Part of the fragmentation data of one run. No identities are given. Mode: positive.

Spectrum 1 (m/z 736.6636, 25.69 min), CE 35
strong (>30%): 693.6349 718.8004

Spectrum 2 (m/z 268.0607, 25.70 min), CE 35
strong (>30%): 226.9956 250.1339
medium (5-30%): 95.1323 98.0750 109.1217 137.9721 170.1763 212.1084 223.2451 225.2206 235.9208 240.1972 244.9095 250.9089 252.1920
weak (<5%): 78.9885 83.0858 124.0994 127.1572 136.0485 138.8904 147.1900 193.1833 197.9653 198.8949 230.1969 232.0027 253.0177

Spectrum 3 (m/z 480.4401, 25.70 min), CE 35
strong (>30%): 434.4454 439.3239 441.9076 462.7580
medium (5-30%): 399.8585 421.0655 432.7318

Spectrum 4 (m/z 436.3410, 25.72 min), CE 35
strong (>30%): 390.9372
weak (<5%): 148.9567

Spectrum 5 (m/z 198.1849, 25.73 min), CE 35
strong (>30%): 68.9121 80.9746 83.0359 93.0420 95.0390 96.9915 100.0305 107.0266 111.0452 114.0685 121.0551
medium (5-30%): 66.9428 70.9442 71.9824 78.9804 81.9532 95.9736 108.9861 123.0836 125.0277 127.9719 134.9618 139.1135 141.9815 156.1309 163.0791 180.0316 181.1568

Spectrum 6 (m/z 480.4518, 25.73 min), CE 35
strong (>30%): 231.0736 433.9859 434.8416 438.9716 444.3781 461.4063 462.0809 462.9453
medium (5-30%): 450.9548

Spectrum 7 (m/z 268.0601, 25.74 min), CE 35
strong (>30%): 223.0832 226.8469 250.1724
medium (5-30%): 94.9709 96.9745 108.9724 110.9668 135.1589 151.9979 165.0999 183.1731 184.1729 185.1091 191.2126 225.1488 231.2506 244.8007 247.0201 251.2212 252.0915 253.0991
weak (<5%): 141.0414 170.1654 191.9570 196.9387 208.0451 232.0520 235.9682

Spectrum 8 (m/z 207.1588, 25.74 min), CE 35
strong (>30%): 133.0773 144.9713 150.9727
medium (5-30%): 88.9782 189.1588
weak (<5%): 165.9421 191.0384

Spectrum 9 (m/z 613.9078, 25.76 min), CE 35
strong (>30%): 567.9293 596.5484
medium (5-30%): 549.7153

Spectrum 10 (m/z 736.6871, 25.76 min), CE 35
strong (>30%): 633.8796

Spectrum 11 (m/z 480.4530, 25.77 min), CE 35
strong (>30%): 195.1456 299.2508 421.8659 423.2151 433.7302 435.0756 439.9824 461.8094 463.4222

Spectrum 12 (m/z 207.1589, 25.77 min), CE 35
strong (>30%): 133.0677 150.9744
medium (5-30%): 88.9650 145.0723 189.1288
weak (<5%): 101.0069 119.1214 192.0567

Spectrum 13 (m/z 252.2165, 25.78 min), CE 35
strong (>30%): 207.0068 233.8585
medium (5-30%): 136.0542 210.9511
weak (<5%): 150.8445 190.1037 228.9483 234.9372

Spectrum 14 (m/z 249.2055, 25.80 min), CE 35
strong (>30%): 172.9321
medium (5-30%): 100.9211 115.0583 116.9614 174.8462 231.0766
weak (<5%): 132.8813 193.1688 202.8699

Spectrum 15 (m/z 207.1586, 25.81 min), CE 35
strong (>30%): 133.0462 145.0180 151.0064
medium (5-30%): 88.9582 189.0647
weak (<5%): 107.0949 161.1256 190.9927

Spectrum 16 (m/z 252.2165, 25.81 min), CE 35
strong (>30%): 207.1453 233.9402
medium (5-30%): 195.9141 211.0337
weak (<5%): 133.0584 136.0258 151.1053 167.1538 174.0450 176.1665 192.2292 224.0176 234.9092 236.0212 237.0677

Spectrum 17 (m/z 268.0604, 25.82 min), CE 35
strong (>30%): 223.1199 226.8003 250.0904 250.8600 253.1234
medium (5-30%): 83.0865 83.9817 95.1106 97.0978 110.0298 110.8716 123.0587 135.1712 148.0470 167.0600 175.0787 182.0113 186.0867 196.0300 197.1309 206.1924 211.1214 211.9016 223.9433 225.1040
weak (<5%): 152.1721 165.0860 176.0588

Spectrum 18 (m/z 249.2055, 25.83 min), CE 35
strong (>30%): 172.9353
medium (5-30%): 114.9729 116.9555 174.8561 230.9058
weak (<5%): 203.0574

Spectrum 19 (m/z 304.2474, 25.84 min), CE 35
strong (>30%): 262.9068 286.7595
medium (5-30%): 258.9941 280.8034 286.1105
weak (<5%): 199.0909 241.0834 257.7844 263.8867 281.7490 294.9333

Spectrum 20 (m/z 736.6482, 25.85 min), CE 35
strong (>30%): 690.8058

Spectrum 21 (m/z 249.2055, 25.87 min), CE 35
strong (>30%): 114.8617 173.0040
medium (5-30%): 100.9640 116.8869 174.8644 231.0728
weak (<5%): 193.0787

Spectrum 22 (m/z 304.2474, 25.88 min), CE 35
strong (>30%): 286.8557
medium (5-30%): 199.1438 258.1089 262.9570 286.0978
weak (<5%): 229.0433 241.0477 258.8365 280.8336

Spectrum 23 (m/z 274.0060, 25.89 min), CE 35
strong (>30%): 94.9003 109.0641 149.0582 155.0539 217.2390 232.9385 253.1854 255.0550 256.2709 256.8834 259.0627
medium (5-30%): 120.0977 147.0881 158.1037 170.9824 172.9255 177.1434 178.1207 183.8863 189.0870 202.1665 203.8772 211.1794 232.2493 245.2455 246.2111 251.0384 261.7293

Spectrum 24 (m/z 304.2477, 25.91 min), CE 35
strong (>30%): 262.9283 286.8237
medium (5-30%): 258.2382 285.8977
weak (<5%): 199.2108 219.0396 259.2265 280.7910

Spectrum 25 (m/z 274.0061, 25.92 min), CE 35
strong (>30%): 163.0959 175.1410 228.2043 229.2262 232.9816 256.1104 257.0271 258.8488
medium (5-30%): 104.9087 123.0974 147.0186 149.1610 150.1223 157.8484 169.0860 173.1927 177.0158 204.0314 214.9113 217.2315 232.1075 239.2384 246.0276 253.0498 258.0293

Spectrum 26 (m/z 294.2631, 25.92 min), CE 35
strong (>30%): 248.9733
weak (<5%): 252.9899 275.8870

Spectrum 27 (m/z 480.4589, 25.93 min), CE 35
strong (>30%): 368.0980 385.2481 387.2031 399.3575 418.1045 433.7155 444.2124 460.0231 462.1369 463.1266 466.8305
medium (5-30%): 303.3394 451.7216 464.3576

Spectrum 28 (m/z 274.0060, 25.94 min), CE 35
strong (>30%): 218.1208 233.0280 255.8567
medium (5-30%): 109.0106 120.8313 149.0647 171.1863 190.1225 194.1122 211.0536 212.8751 215.0266 229.0780 230.0137 231.1807 245.0904 253.9046 257.2719
weak (<5%): 174.9366 199.2465

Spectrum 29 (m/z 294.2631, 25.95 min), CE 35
strong (>30%): 249.0378
weak (<5%): 253.0190 276.0153

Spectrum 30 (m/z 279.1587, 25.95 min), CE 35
strong (>30%): 148.9285 204.7908 237.7606
medium (5-30%): 166.9731 261.0198
weak (<5%): 163.1940 187.1249 201.1545 221.2093 222.9264 232.9541 243.1820

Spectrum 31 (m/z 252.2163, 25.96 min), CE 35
strong (>30%): 207.1509 210.9623 233.9644
medium (5-30%): 151.0461 228.9445
weak (<5%): 136.0117 182.0026 220.2341 234.9941

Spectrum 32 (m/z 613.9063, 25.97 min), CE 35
strong (>30%): 540.7385 554.5941 560.3466 572.7971 597.4036

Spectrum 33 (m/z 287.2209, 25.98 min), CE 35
strong (>30%): 269.1796 270.8615
medium (5-30%): 111.0316 121.8477 124.9444 149.0378 161.0421 171.1460 175.0186 177.1266 187.2364 189.2333 199.1177 203.1206 213.0698 222.9720 225.1045 228.1633 231.0356 241.0334 242.0565 245.1947 245.9177 251.1004 258.8287 270.1463 271.9671 273.0193

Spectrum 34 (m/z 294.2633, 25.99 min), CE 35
strong (>30%): 249.0527
weak (<5%): 252.8617 276.1229

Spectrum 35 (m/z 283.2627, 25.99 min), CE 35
strong (>30%): 265.1984
medium (5-30%): 94.9550 97.0582 108.9612 121.0551 123.1176 135.1319 137.0754 149.0877 163.0937 177.0077 185.1313 267.0613
weak (<5%): 80.9722 106.9653 111.0321 115.1400 125.0066 139.1014 141.0490 151.0083 152.9956 157.0579 165.1616 169.1325 213.2242 227.2296 240.8852

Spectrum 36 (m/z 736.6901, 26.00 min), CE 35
strong (>30%): 691.0229

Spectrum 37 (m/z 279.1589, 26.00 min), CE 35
strong (>30%): 149.0333 204.8102 237.9676
medium (5-30%): 251.0822 261.1026
weak (<5%): 167.0717 203.0368 221.1238 232.8711 237.2966

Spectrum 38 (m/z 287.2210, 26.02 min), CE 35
strong (>30%): 174.8524 199.1747 222.8993 225.0324 269.0526 270.2922 271.0868
medium (5-30%): 120.9688 145.1415 148.9602 161.0076 163.0519 168.8477 186.9670 189.1383 203.1413 219.2637 231.1321 241.1185 241.9464 245.8463 248.9302 251.0269 271.8975 272.8163
weak (<5%): 142.9837 170.1476 213.1356

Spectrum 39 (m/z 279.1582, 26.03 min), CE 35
strong (>30%): 148.9076 204.8355 237.8355
medium (5-30%): 167.0301 260.9598
weak (<5%): 146.8849 161.2068 202.8914 221.1490 222.9463 232.9111 243.1788

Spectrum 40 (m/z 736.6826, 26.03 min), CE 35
strong (>30%): 556.8123 666.8383 693.8460 700.6167 718.2803

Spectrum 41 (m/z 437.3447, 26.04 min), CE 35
strong (>30%): 391.4081 392.1662
medium (5-30%): 148.9010 419.3731
weak (<5%): 149.9117 261.0168 283.9259 300.0922 348.8373 359.3592 364.0163 395.9979 421.2664

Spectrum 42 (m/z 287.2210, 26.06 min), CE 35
strong (>30%): 224.7891 269.0309 270.8692
medium (5-30%): 110.9490 120.9293 163.1087 175.0410 186.9701 199.2265 213.0839 214.9998 217.2364 223.0774 227.1094 229.1981 241.1632 272.0460 272.9945 278.1041
weak (<5%): 95.0148 137.0590 142.9559 148.8305 176.8408 191.0681 203.1383 236.7783 258.9657

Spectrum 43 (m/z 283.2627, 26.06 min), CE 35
strong (>30%): 247.2250 265.2742
medium (5-30%): 94.9690 108.9634 120.9557 123.0875 134.9584 148.9569 151.0887 163.1173 177.1683 185.1086 213.0688 237.2428 250.9841 266.8986
weak (<5%): 80.9224 93.0252 96.9604 107.1467 129.0414 137.0259 199.0893 227.1873 229.1441 241.1964 241.9929 253.0316

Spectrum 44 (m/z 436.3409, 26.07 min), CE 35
strong (>30%): 392.0966
medium (5-30%): 391.1706
weak (<5%): 383.8900 389.8011 409.8896 419.2053 419.9888

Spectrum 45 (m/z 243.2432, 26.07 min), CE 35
strong (>30%): 198.2318 225.2215
medium (5-30%): 147.0408 197.0498 200.9455 201.9937 207.0412
weak (<5%): 135.0647 148.8971 181.0696 189.0146 210.8547 213.9663

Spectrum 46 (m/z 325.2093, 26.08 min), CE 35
strong (>30%): 268.1339 269.2514
weak (<5%): 279.0532 280.0787 306.9701

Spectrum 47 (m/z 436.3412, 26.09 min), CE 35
strong (>30%): 390.9597

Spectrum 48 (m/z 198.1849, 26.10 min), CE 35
strong (>30%): 68.8885 81.0215 82.8852 93.0198 94.8765 96.9386 100.0225 106.8909 111.0316 114.0574 121.0539 180.1588
medium (5-30%): 66.9477 72.0614 79.0292 86.0308 95.9827 109.0537 124.1309 125.0505 127.9691 135.0232 139.0688 142.1247 156.1966 157.0065 163.0227 181.0939

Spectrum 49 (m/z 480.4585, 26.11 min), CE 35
strong (>30%): 302.1035 378.0226 381.8871 419.2237 423.0524 439.0460 439.9914 462.9653 465.0681
medium (5-30%): 454.8434

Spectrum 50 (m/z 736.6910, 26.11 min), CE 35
strong (>30%): 656.9544 716.7296 718.7746 721.3579

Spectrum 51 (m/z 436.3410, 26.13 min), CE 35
strong (>30%): 391.1403
medium (5-30%): 149.0195 390.4818
weak (<5%): 260.2691 278.9335

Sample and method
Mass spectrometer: LTQ-FT (Thermo Fisher Scientific)
This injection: blank injection
Study: LC-MS analysis of parsley
